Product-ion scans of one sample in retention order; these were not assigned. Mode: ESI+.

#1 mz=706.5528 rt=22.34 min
164.027 999
165.025 290
688.719 39
687.648 21

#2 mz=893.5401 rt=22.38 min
555.223 999
614.236 303
615.242 123
583.217 99
587.249 28
582.210 25
481.186 25

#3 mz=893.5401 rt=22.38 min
615.240 999
614.355 171
583.256 132
555.250 92
833.495 81
616.061 48
875.789 37

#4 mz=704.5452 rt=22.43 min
164.002 999
704.547 958
563.591 169
686.742 50
164.992 45
541.551 22

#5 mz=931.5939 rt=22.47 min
653.295 999
593.275 513
652.287 410
931.592 361
621.271 173
654.303 44
857.555 39
594.282 22
871.571 20

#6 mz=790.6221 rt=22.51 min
184.027 999
772.801 700
185.023 203
754.794 72
186.030 62
773.681 30
498.418 25

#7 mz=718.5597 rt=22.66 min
577.582 999
164.044 532
700.659 116
699.636 65
578.191 42

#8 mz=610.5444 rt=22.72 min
592.565 999
338.341 265
320.330 198
272.258 114
574.555 113
578.550 105
352.357 53
334.346 44
284.294 43
282.278 40
95.085 37
266.284 33
109.101 28
298.273 26
300.289 26
258.242 25
280.263 23
97.101 21
264.268 20
262.252 20

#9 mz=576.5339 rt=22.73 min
324.302 999
558.612 417
306.307 402
338.328 160
319.299 148
295.265 124
307.282 107
557.693 105
313.311 94
263.222 80
270.305 77
559.591 69
320.310 67
245.258 48
239.215 43
340.399 38
289.283 37
540.600 36
501.569 35
237.246 31
236.249 28
314.299 28

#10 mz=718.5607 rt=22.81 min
577.592 999
164.101 509
700.706 196
699.765 90
701.656 29
682.718 27
658.592 24
165.087 21

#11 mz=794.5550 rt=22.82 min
776.687 999
163.991 962
614.626 138
692.688 94
528.470 81
516.415 72
527.367 61
758.873 58
632.774 43
515.371 41
777.730 36
653.647 30
542.507 29
368.210 29
631.610 28
524.485 28
510.518 26
378.358 22
512.459 21

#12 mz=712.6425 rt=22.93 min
488.513 999
489.472 143
460.499 98
474.512 73
694.771 40
442.444 21

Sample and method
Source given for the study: soil microbial community
Mass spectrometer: LTQ Orbitrap Velos Pro
Treatment: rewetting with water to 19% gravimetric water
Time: 90 min after wet-up
Method: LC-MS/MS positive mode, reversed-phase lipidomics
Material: arid grassland soil
Project: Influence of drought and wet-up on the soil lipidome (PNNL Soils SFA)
